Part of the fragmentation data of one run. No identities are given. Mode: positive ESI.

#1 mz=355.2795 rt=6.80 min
123.0314 / 1354
175.1497 / 1399
239.0088 / 1147
295.0837 / 1169
331.3044 / 3005
338.3412 / 848
339.2438 / 1101
353.1464 / 1537
353.2724 / 2385
355.2772 / 10000

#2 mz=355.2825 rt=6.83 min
295.2916 / 1122
319.1894 / 969
331.3107 / 1956
332.6565 / 391
349.3189 / 782
353.1929 / 1582
355.2785 / 10000

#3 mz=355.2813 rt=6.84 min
95.0221 / 811
100.0587 / 452
230.1412 / 811
250.9939 / 598
331.3027 / 479
338.3506 / 505
349.3111 / 1117
350.3060 / 532
353.2905 / 625
355.2768 / 10000

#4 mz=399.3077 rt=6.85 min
115.0828 / 835
169.0777 / 748
196.8661 / 1130
229.2233 / 1130
259.0827 / 1495
267.1227 / 782
281.1450 / 539
381.1992 / 852
397.1869 / 852
399.3098 / 10000

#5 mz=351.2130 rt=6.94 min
151.0904 / 2231
167.1054 / 1974
239.1638 / 2661
309.2330 / 1716
312.0248 / 1974
327.1596 / 2146
333.2083 / 1974
333.2919 / 1846
349.1919 / 3992
351.2126 / 10000

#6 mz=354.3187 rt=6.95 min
101.0658 / 1296
235.1357 / 1914
237.1018 / 1729
293.0352 / 1357
295.1541 / 1975
314.9955 / 2191
319.2203 / 1698
331.3027 / 10000
352.2148 / 2191
354.3222 / 8579

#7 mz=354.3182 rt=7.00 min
101.0384 / 1501
114.0951 / 1790
117.0683 / 1981
222.0588 / 2620
230.1369 / 2013
236.0447 / 1917
311.2740 / 1533
331.2999 / 5942
332.3004 / 1790
354.3234 / 10000

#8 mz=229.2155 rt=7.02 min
89.0581 / 6284
117.0904 / 7617
229.2182 / 10000

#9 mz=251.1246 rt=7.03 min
163.1077 / 792
217.0809 / 1025
229.9204 / 558
251.1250 / 10000

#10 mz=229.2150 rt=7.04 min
111.0435 / 6389
131.1122 / 10000
155.1052 / 8754
173.1483 / 7920
213.1408 / 8889

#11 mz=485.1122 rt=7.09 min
227.0431 / 648
241.0992 / 366
249.1104 / 331
265.1475 / 457
297.0710 / 345
301.0702 / 387
313.0104 / 429
432.1000 / 387
483.2187 / 352
485.1187 / 10000

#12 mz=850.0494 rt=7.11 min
245.9381 / 770
255.9374 / 612
368.9640 / 603
471.9517 / 1002
675.9765 / 919
807.9960 / 10000
808.9764 / 816
809.0472 / 928
810.0231 / 659
850.0394 / 2932

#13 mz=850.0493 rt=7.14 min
231.9146 / 762
247.0853 / 922
273.0838 / 886
471.9590 / 849
523.9534 / 1119
563.9799 / 800
808.0026 / 10000
809.0167 / 2312
810.0043 / 836
850.0579 / 3506

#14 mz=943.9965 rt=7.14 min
193.0805 / 1486
253.1097 / 1115
296.1632 / 1765
308.8301 / 1610
337.1013 / 1455
501.2784 / 1672
520.3548 / 1146
621.0743 / 1177
702.3076 / 1517
943.9949 / 10000

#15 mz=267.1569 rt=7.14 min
167.0973 / 3000
208.0291 / 1697
231.0955 / 1273
249.1429 / 576
250.2178 / 333
251.1223 / 1212
267.1530 / 10000

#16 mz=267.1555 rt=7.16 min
156.9958 / 903
199.1077 / 551
207.0746 / 1873
247.2071 / 1101
267.1548 / 10000

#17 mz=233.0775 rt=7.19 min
156.0892 / 985
233.0792 / 10000

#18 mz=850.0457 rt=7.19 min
166.0973 / 1129
236.9667 / 1180
267.8640 / 1007
431.9388 / 1423
563.9636 / 1476
627.9648 / 1163
675.9783 / 2551
807.9987 / 10000
809.0128 / 1233
850.0480 / 4341

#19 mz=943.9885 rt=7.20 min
250.9299 / 1493
286.9853 / 1306
398.1462 / 1147
450.2280 / 1333
467.2859 / 1653
492.3195 / 1760
628.8137 / 1200
705.0280 / 1787
743.2327 / 1387
943.9924 / 10000

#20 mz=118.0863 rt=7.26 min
118.0639 / 422
118.0867 / 10000
118.1414 / 378
118.2424 / 467
118.2805 / 400

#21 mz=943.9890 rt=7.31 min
156.0766 / 1962
287.1546 / 2037
329.0649 / 1849
337.0905 / 1660
361.0091 / 2869
385.2212 / 1887
461.8619 / 1698
473.0753 / 2000
682.4778 / 2227
943.9935 / 10000

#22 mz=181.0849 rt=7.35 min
159.9644 / 1766
181.0852 / 10000

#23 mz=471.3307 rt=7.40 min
179.1915 / 450
234.0805 / 971
237.1116 / 773
281.1304 / 396
292.2020 / 881
295.1108 / 863
337.0967 / 1043
397.2193 / 809
469.2481 / 684
471.3260 / 10000

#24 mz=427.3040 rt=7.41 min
149.1318 / 1840
171.0086 / 2344
184.0746 / 1425
221.1126 / 1216
351.1472 / 1543
367.1379 / 1276
410.4372 / 1514
425.2344 / 1661
425.2911 / 1840
427.3042 / 10000

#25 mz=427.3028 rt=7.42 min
197.0793 / 1018
212.8179 / 978
223.0926 / 1556
297.1881 / 798
365.1434 / 798
381.4459 / 1038
389.3370 / 798
409.3814 / 1078
410.4395 / 839
427.3067 / 10000

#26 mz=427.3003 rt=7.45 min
112.0864 / 1946
269.2401 / 1054
281.1407 / 1081
314.8713 / 1351
324.3247 / 2108
382.0383 / 1298
409.2581 / 1162
425.2873 / 5757
425.3600 / 1460
427.3036 / 10000

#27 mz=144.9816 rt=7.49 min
121.9650 / 4692
144.9813 / 10000

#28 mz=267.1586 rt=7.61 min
85.0624 / 6665
95.0833 / 5679
139.1132 / 6174
157.1182 / 3087
161.1278 / 10000
179.1810 / 8395
209.0738 / 7656
249.2560 / 6174
251.2320 / 5679

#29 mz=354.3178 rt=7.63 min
111.0423 / 1716
165.1051 / 920
184.0782 / 1294
237.1082 / 945
245.2287 / 1791
331.3042 / 8955
332.3074 / 1343
352.1878 / 1268
352.2542 / 1318
354.3151 / 10000

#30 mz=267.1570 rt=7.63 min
249.1462 / 1353
251.2080 / 1045
252.0721 / 553
265.1402 / 984
267.1541 / 10000

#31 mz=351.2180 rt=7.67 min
80.9511 / 10000
148.9935 / 8480
186.0505 / 7215
227.1289 / 7346
235.1199 / 9114
237.1014 / 7850
331.1874 / 8740
332.3303 / 8610
333.2045 / 7089
349.1918 / 8610

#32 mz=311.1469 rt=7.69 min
123.0435 / 1666
125.0220 / 2446
155.1023 / 1237
160.1128 / 1936
198.1168 / 1344
270.2798 / 10000
271.2849 / 2446
275.2037 / 672
293.2790 / 1963
309.1992 / 1317

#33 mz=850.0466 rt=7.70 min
248.0584 / 933
248.9108 / 1506
262.9861 / 1033
304.9385 / 847
331.2230 / 818
450.9537 / 1090
563.9720 / 1292
807.9960 / 10000
809.0115 / 1893
850.0450 / 2239

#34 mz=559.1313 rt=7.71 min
197.0791 / 547
224.0611 / 761
225.0639 / 943
283.2833 / 515
300.0666 / 547
333.2143 / 771
362.2704 / 815
373.0981 / 1650
389.1611 / 590
559.1355 / 10000

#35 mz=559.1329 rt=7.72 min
83.0500 / 1323
111.1226 / 1229
123.0793 / 1307
137.0571 / 1165
209.0358 / 1401
221.1131 / 961
226.0607 / 2031
358.0806 / 977
373.1039 / 1984
559.1303 / 10000

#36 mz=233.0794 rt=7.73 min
174.1181 / 1233
176.0863 / 740
233.0778 / 10000

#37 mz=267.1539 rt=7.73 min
208.0833 / 1055
252.1302 / 1036
267.1527 / 10000

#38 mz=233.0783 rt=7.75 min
109.0646 / 1948
148.1206 / 1741
179.1092 / 1481
233.0759 / 10000

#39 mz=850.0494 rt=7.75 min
166.0979 / 1412
232.9216 / 1190
245.9377 / 979
270.2579 / 956
409.3156 / 856
587.4731 / 879
675.9767 / 1924
808.0012 / 10000
809.0056 / 1412
850.0488 / 3916

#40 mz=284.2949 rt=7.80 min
111.1161 / 2007
115.0701 / 1630
127.1421 / 2634
156.0582 / 2383
191.1819 / 1943
203.1727 / 1693
243.1031 / 2131
247.2463 / 1943
267.2103 / 1693
284.2973 / 10000

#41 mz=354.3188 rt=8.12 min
117.0673 / 1276
165.1312 / 1073
244.2439 / 1012
262.1270 / 1215
263.2064 / 1113
284.2983 / 1377
314.2917 / 1458
331.2993 / 8765
332.3035 / 3643
354.3215 / 10000

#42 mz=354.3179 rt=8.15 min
118.0298 / 1575
118.0773 / 1271
143.1053 / 1271
167.1748 / 1603
177.1345 / 1685
271.2536 / 1271
313.2936 / 2791
331.3010 / 10000
332.3165 / 1271
352.2148 / 1768

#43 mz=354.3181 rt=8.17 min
101.0435 / 2217
117.0764 / 2578
181.0811 / 1521
267.1571 / 1830
291.2076 / 1495
331.3034 / 10000
332.3035 / 2087
333.3058 / 2062
339.2987 / 2087
354.3224 / 6802

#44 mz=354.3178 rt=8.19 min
121.0972 / 1475
131.0841 / 1345
135.0854 / 1627
147.0781 / 1432
165.0456 / 1410
173.1051 / 1779
293.2759 / 1519
331.3014 / 10000
332.3021 / 1367
354.3188 / 5898

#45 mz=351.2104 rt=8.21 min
125.0188 / 9405
165.1265 / 5714
208.1091 / 7262
233.1167 / 8333
293.2272 / 10000
295.1611 / 10000
309.1395 / 6548
331.3069 / 6429
349.1530 / 7143
349.2062 / 5952

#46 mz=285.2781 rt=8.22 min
85.0994 / 1071
99.0780 / 1528
103.0784 / 1627
117.0894 / 2242
125.1029 / 1210
167.1406 / 1290
225.1033 / 1071
243.1557 / 1608
283.2798 / 1210
285.2755 / 10000

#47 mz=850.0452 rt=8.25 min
224.9569 / 848
293.2124 / 1247
532.4798 / 900
563.9521 / 1388
583.9600 / 887
675.9722 / 964
676.9819 / 938
808.0034 / 10000
809.0085 / 1683
850.0554 / 3574

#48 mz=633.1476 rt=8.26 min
87.0442 / 1214
161.1281 / 938
181.0845 / 1338
192.0279 / 993
255.1169 / 897
300.0641 / 1738
327.2848 / 1021
347.2125 / 1021
356.0757 / 952
633.1509 / 10000

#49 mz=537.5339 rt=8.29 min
107.0927 / 864
281.2973 / 1720
282.2771 / 10000
283.2833 / 2040
299.3100 / 2852
300.3086 / 778
317.1972 / 596
365.1426 / 735
535.4832 / 692
537.5397 / 6318

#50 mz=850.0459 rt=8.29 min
245.9329 / 1752
270.2594 / 948
299.9224 / 962
359.9610 / 948
412.1652 / 856
451.9639 / 870
655.9819 / 922
808.0038 / 10000
809.0016 / 1581
850.0397 / 2568

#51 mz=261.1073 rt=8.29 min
184.0929 / 451
201.1165 / 798
259.1192 / 2986
261.1112 / 10000

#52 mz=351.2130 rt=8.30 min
193.0826 / 1708
193.1231 / 2174
264.8529 / 2578
277.1307 / 2827
293.0338 / 1522
307.2726 / 1490
333.0497 / 1118
349.1975 / 5898
349.2619 / 1305
351.2123 / 10000

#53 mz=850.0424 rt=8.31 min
237.9746 / 1549
245.9393 / 1626
337.1011 / 1127
515.2396 / 845
617.8984 / 947
655.9800 / 1050
675.9754 / 1818
807.9999 / 10000
808.9955 / 1088
850.0469 / 6416

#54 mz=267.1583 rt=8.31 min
135.0804 / 2125
179.0651 / 1587
179.1023 / 1501
209.0737 / 1558
249.1081 / 1587
249.2526 / 991
265.1699 / 312
267.1556 / 10000

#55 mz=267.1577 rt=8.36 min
161.0982 / 7046
173.0952 / 10000
173.1378 / 3944
180.1578 / 3099
209.1234 / 9298
218.7563 / 1972
220.1189 / 5917
249.1790 / 8033
265.1298 / 3242

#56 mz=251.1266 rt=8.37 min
166.0972 / 1890
193.2020 / 2581
195.0994 / 2120
224.0854 / 1936
251.1253 / 10000

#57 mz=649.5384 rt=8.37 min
87.0438 / 835
117.0869 / 599
177.1449 / 589
269.9626 / 698
337.1039 / 3782
363.2859 / 707
371.2046 / 629
383.3100 / 609
647.4335 / 1335
649.5366 / 10000

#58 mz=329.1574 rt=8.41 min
157.0870 / 1099
207.1237 / 991
246.0604 / 1063
271.2993 / 847
272.2372 / 793
285.1237 / 1243
294.1761 / 1388
329.1590 / 10000

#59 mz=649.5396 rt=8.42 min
175.1313 / 1095
176.1261 / 630
294.1453 / 640
337.0986 / 5205
361.0988 / 853
376.3954 / 640
463.3839 / 649
647.3948 / 920
647.4406 / 698
649.5400 / 10000

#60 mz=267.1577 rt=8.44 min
85.0981 / 1081
209.1255 / 1853
209.1491 / 927
214.9843 / 386
223.1406 / 1062
267.1544 / 10000

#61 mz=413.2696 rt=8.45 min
123.1225 / 1460
181.0801 / 1144
191.1869 / 1028
209.0719 / 1028
239.0984 / 1144
367.4203 / 1061
396.4312 / 1061
411.2000 / 1725
411.3641 / 1128
413.2677 / 10000

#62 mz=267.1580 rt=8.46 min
101.0598 / 1726
123.0756 / 1523
171.1158 / 2310
209.1208 / 1523
250.1503 / 1498
267.1557 / 10000

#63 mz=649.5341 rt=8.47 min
87.0453 / 1315
117.0914 / 800
175.1387 / 587
219.1528 / 375
233.1776 / 952
261.1737 / 487
337.1032 / 2166
338.1100 / 1125
647.4283 / 811
649.5404 / 10000

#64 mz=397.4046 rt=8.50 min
137.0557 / 1541
149.1378 / 1339
179.0711 / 1361
201.1891 / 1541
271.2765 / 1808
279.1302 / 1674
369.3720 / 3706
372.1594 / 1562
387.3858 / 1652
397.4009 / 10000

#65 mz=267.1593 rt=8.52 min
109.0697 / 2465
165.0918 / 2295
179.0704 / 2125
191.0689 / 1473
205.1158 / 1218
207.1417 / 1615
209.1129 / 1982
265.1838 / 1785
267.1555 / 10000

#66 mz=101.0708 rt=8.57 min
100.0741 / 1880
101.0704 / 10000

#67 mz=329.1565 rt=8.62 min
152.1475 / 2239
155.0684 / 7612
230.1395 / 4326
255.1221 / 7310
270.0946 / 10000
271.1505 / 5520
308.2072 / 4776
313.1633 / 5819
327.1791 / 6566
327.2530 / 5372

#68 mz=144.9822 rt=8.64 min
103.9556 / 1074
121.9652 / 8896
122.9699 / 632
144.9829 / 10000

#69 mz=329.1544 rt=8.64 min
124.0824 / 2020
149.0536 / 2089
247.2431 / 2603
253.1407 / 1815
264.8839 / 2363
267.1685 / 2432
310.3022 / 2397
327.1488 / 1713
327.2010 / 1952
329.1564 / 10000

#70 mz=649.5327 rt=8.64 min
203.1228 / 715
235.1270 / 462
261.2536 / 477
297.2779 / 534
307.1828 / 513
337.1004 / 2412
473.2337 / 469
632.5892 / 563
647.5095 / 823
649.5383 / 10000

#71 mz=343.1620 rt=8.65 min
105.0354 / 3459
106.0372 / 1351
142.9458 / 1896
163.0749 / 10000
164.0793 / 1943
295.2004 / 1304
323.2320 / 1564
341.1552 / 1682
341.1909 / 4834
341.2743 / 1564

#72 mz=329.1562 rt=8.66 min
125.0174 / 845
207.1224 / 845
256.1197 / 1311
283.1638 / 1245
287.1094 / 933
289.1447 / 1333
291.2008 / 845
293.1422 / 1289
327.3488 / 956
329.1583 / 10000

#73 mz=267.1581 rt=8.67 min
209.0681 / 982
209.1191 / 10000
212.1173 / 4018
237.1218 / 2231
249.1918 / 4018
251.1618 / 3751
251.2029 / 5267

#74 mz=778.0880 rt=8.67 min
117.0899 / 4050
174.1331 / 2810
175.1305 / 4636
359.0324 / 3176
413.3664 / 2700
541.9593 / 2700
693.9924 / 10000
736.0376 / 6387
761.7359 / 3320
778.0803 / 4014

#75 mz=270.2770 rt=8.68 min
97.0960 / 9737
111.0811 / 6535
123.0414 / 7068
123.0762 / 10000
125.0171 / 7600
165.1271 / 9606
235.1905 / 5467
237.2320 / 8133
243.1969 / 9336
255.1562 / 7600

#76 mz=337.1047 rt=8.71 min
110.0928 / 160
125.1344 / 163
132.0734 / 174
209.1162 / 308
303.3124 / 216
321.3189 / 499
322.3177 / 207
335.1819 / 426
335.2204 / 235
337.1051 / 10000

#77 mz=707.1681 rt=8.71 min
223.0666 / 872
282.0483 / 661
299.0688 / 702
355.0702 / 1158
357.0687 / 895
365.1346 / 814
372.0990 / 737
373.1035 / 1948
579.9877 / 878
707.1686 / 10000

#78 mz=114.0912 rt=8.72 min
113.0406 / 1074
113.0680 / 331
114.0908 / 10000

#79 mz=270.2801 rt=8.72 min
177.1311 / 1007
181.1545 / 682
185.1038 / 734
193.1385 / 512
215.1393 / 717
229.1160 / 870
232.0586 / 665
233.1801 / 1536
270.2838 / 10000

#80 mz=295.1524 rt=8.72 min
121.1012 / 1781
123.0438 / 2261
181.0792 / 2397
207.0950 / 2500
212.1340 / 1370
223.1210 / 1849
237.1954 / 2054
278.1490 / 1404
283.0338 / 1472
295.1568 / 10000

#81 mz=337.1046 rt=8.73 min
125.0214 / 353
132.0749 / 181
172.0904 / 252
203.1090 / 301
209.0752 / 188
279.1504 / 172
321.2616 / 210
321.3065 / 609
335.1892 / 528
337.1037 / 10000

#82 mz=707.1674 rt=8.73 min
87.0443 / 4944
174.1284 / 3223
233.1722 / 4028
309.2224 / 2783
343.0214 / 3625
350.2606 / 3442
357.0652 / 3552
365.1366 / 6558
704.5399 / 2820
707.1693 / 10000

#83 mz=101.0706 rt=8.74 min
100.0751 / 1464
100.1085 / 762
101.0689 / 10000
101.5315 / 549

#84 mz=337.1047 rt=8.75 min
106.0379 / 200
182.0496 / 212
184.8889 / 257
212.2024 / 146
307.2018 / 158
321.3149 / 472
335.1428 / 291
335.1716 / 203
335.2272 / 345
337.1047 / 10000

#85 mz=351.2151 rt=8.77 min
97.0653 / 1218
103.0370 / 1083
223.0959 / 914
244.1898 / 728
291.2441 / 1388
335.2813 / 795
349.1660 / 778
349.1963 / 2673
349.2341 / 981
351.2112 / 10000

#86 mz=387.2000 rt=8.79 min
182.0940 / 1531
215.1817 / 1812
217.1976 / 1199
219.1406 / 1327
221.1147 / 1122
227.0797 / 1301
283.0354 / 1174
385.2455 / 2347
385.3050 / 1224
387.1975 / 10000

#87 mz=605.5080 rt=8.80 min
110.1021 / 698
215.1239 / 985
286.2740 / 686
295.1201 / 1359
329.1638 / 811
419.2993 / 873
571.5723 / 798
590.5287 / 698
603.4078 / 1945
605.5089 / 10000

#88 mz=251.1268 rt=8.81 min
123.0405 / 3882
191.0864 / 1428
249.1708 / 2124
251.1264 / 10000

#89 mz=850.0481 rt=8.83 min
214.1652 / 602
299.9303 / 734
359.9487 / 958
375.2630 / 679
543.9523 / 919
563.9610 / 742
675.9896 / 2139
807.9990 / 10000
808.9930 / 1783
850.0469 / 5083

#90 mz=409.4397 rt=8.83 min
97.0987 / 6235
99.1146 / 8711
110.1012 / 6636
111.1135 / 6235
125.1344 / 5840
127.0753 / 5347
291.0779 / 6436
347.2088 / 5547
390.3662 / 5645
407.2487 / 10000

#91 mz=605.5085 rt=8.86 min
98.0652 / 477
99.0440 / 671
99.0830 / 477
231.2034 / 494
322.1782 / 468
365.1409 / 468
503.2436 / 459
603.4060 / 944
603.4918 / 1165
605.5064 / 10000

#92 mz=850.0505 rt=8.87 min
156.0781 / 455
245.9326 / 693
451.9552 / 449
543.9588 / 948
675.9686 / 938
696.0117 / 643
808.0049 / 10000
809.0085 / 3450
810.0040 / 582
850.0447 / 4519

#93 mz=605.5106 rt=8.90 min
117.0944 / 482
153.0885 / 468
171.1299 / 634
320.1905 / 555
326.3443 / 490
392.2598 / 482
435.1845 / 511
602.5317 / 490
603.4141 / 857
605.5135 / 10000

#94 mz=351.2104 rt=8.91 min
109.1048 / 1222
123.0449 / 1197
236.2002 / 972
238.1143 / 972
263.1251 / 1671
289.2789 / 1097
333.1977 / 1072
334.2470 / 1122
349.2029 / 4863
351.2141 / 10000

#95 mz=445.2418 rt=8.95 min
165.1610 / 1337
187.1459 / 1142
237.1192 / 1422
255.1204 / 1315
354.2043 / 1078
359.0282 / 1552
394.3656 / 1142
425.2229 / 1466
443.2494 / 1164
445.2433 / 10000

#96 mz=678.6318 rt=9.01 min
255.2328 / 2781
263.2426 / 3379
264.2655 / 4185
266.2494 / 2046
269.2385 / 2161
280.2578 / 6230
365.1401 / 3838
440.4345 / 2368
660.6243 / 3701
678.6367 / 10000

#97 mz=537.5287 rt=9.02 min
85.1041 / 1349
109.0707 / 1478
175.0199 / 1571
191.1765 / 2181
256.2351 / 1553
282.2804 / 10000
283.2838 / 1886
299.3017 / 2440
535.4711 / 1866
537.5336 / 3254

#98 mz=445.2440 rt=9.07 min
123.1211 / 1908
132.1018 / 2369
163.1202 / 2832
183.1034 / 2369
193.1309 / 1821
209.0994 / 1705
385.1810 / 1908
399.2510 / 1879
443.3409 / 1676
445.2430 / 10000

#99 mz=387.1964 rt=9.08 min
96.0897 / 1598
99.0797 / 1576
155.0692 / 1400
183.1009 / 984
223.0618 / 1270
239.0936 / 1750
269.1746 / 1334
341.1956 / 1006
385.2563 / 1838
387.1975 / 10000

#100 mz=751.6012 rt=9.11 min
117.0893 / 689
159.1352 / 455
307.2621 / 572
337.1294 / 475
351.2718 / 572
406.1884 / 455
409.1718 / 482
410.2325 / 455
748.5955 / 462
751.5962 / 10000

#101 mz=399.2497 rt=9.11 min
155.1014 / 2857
171.1187 / 1875
177.1281 / 2232
179.1019 / 4286
187.0031 / 2367
199.0686 / 2322
253.1039 / 1786
365.1582 / 3082
397.2154 / 2232
399.2450 / 10000

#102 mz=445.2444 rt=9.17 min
141.1591 / 1699
341.1862 / 2423
357.2099 / 975
410.1125 / 1031
422.8653 / 1003
429.0912 / 2981
443.1466 / 1003
443.2174 / 2786
443.3217 / 4512
445.2379 / 10000

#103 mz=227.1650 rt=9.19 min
95.0832 / 5274
149.0911 / 8791
175.1469 / 7141
191.1051 / 10000
209.1550 / 9119
211.2106 / 6921

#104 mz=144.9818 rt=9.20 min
98.1030 / 1130
103.9550 / 1356
121.9663 / 10000
144.9810 / 5425

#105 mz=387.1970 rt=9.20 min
123.0395 / 3132
137.0956 / 2793
181.0782 / 1925
197.1070 / 2113
228.0829 / 1698
255.1319 / 3208
282.2540 / 1962
385.2401 / 2642
385.2678 / 2754
387.1998 / 10000

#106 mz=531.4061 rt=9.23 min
99.0434 / 2400
104.9975 / 4873
147.1169 / 2874
237.2253 / 3455
255.2368 / 4326
273.1841 / 3672
319.2078 / 2800
345.2032 / 4763
471.2485 / 2400
531.4133 / 10000

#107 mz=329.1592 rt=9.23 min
147.0643 / 6906
155.1058 / 7026
179.1093 / 4880
183.0731 / 6193
263.8835 / 5120
267.1902 / 10000
270.2804 / 6906
309.2063 / 5240
310.1808 / 5356
327.2418 / 8215

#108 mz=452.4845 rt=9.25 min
125.0595 / 5069
169.0836 / 5479
199.1103 / 6028
201.2055 / 10000
220.0728 / 6028
282.2661 / 7535
319.1413 / 4111
350.3011 / 6986
415.4338 / 5069
436.2617 / 6986

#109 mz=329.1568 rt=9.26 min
151.1456 / 2206
179.1100 / 2598
191.1443 / 1782
193.1217 / 2054
207.1290 / 2296
213.1129 / 1631
283.1458 / 1993
305.9661 / 2235
327.1833 / 1873
329.1579 / 10000

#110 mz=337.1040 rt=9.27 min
101.0606 / 778
198.1830 / 668
205.1560 / 655
211.0541 / 668
239.2292 / 818
277.1514 / 791
279.1645 / 805
321.1713 / 1187
335.1442 / 709
337.1059 / 10000

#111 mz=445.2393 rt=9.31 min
95.0836 / 1252
122.0613 / 615
288.1181 / 1205
311.0287 / 1252
347.3686 / 1158
382.9737 / 733
399.2270 / 2482
429.3290 / 993
443.3311 / 5674
445.2376 / 10000

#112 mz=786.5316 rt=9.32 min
124.0866 / 10000
125.0750 / 2485
495.2676 / 3591
551.3266 / 1544
607.3892 / 1786
663.4478 / 5176
664.4547 / 2515
665.4590 / 1388
783.6302 / 1825
786.5407 / 1758

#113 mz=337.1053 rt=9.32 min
151.1122 / 503
177.1656 / 495
181.0851 / 487
184.1753 / 457
197.1111 / 487
277.1776 / 358
321.2340 / 548
321.3132 / 373
335.1845 / 701
337.1076 / 10000

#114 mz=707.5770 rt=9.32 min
87.0420 / 536
209.1106 / 452
270.2852 / 478
282.2647 / 465
365.1375 / 859
447.9636 / 729
579.9835 / 704
609.4070 / 581
693.7108 / 446
707.5770 / 10000

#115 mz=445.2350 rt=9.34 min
135.1219 / 10000
149.0196 / 5447
167.0563 / 5113
291.1671 / 4780
367.2164 / 2001
443.2982 / 7111
443.3403 / 6778

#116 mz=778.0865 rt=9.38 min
175.1329 / 779
225.0528 / 779
245.9333 / 1124
297.2841 / 901
446.2979 / 868
693.9861 / 10000
695.0056 / 2036
736.0331 / 2324
737.0540 / 1157
778.0844 / 4373

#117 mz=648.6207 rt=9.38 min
87.0460 / 4648
117.0911 / 4235
205.1607 / 4588
269.2534 / 8591
280.2662 / 10000
298.2708 / 9940
306.3176 / 4472
336.1205 / 4119
337.1060 / 8763
392.3753 / 4295

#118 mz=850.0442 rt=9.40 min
115.0750 / 792
117.0903 / 1782
175.1331 / 887
233.1736 / 1332
291.2190 / 585
655.9662 / 528
675.9738 / 1113
808.0002 / 10000
809.0035 / 1232
850.0434 / 4731

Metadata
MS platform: maXis
Study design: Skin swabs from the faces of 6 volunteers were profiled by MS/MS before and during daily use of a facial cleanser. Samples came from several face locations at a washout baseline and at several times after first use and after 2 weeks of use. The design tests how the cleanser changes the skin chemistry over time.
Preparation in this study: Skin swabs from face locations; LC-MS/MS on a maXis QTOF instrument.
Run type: pooled QC
Title: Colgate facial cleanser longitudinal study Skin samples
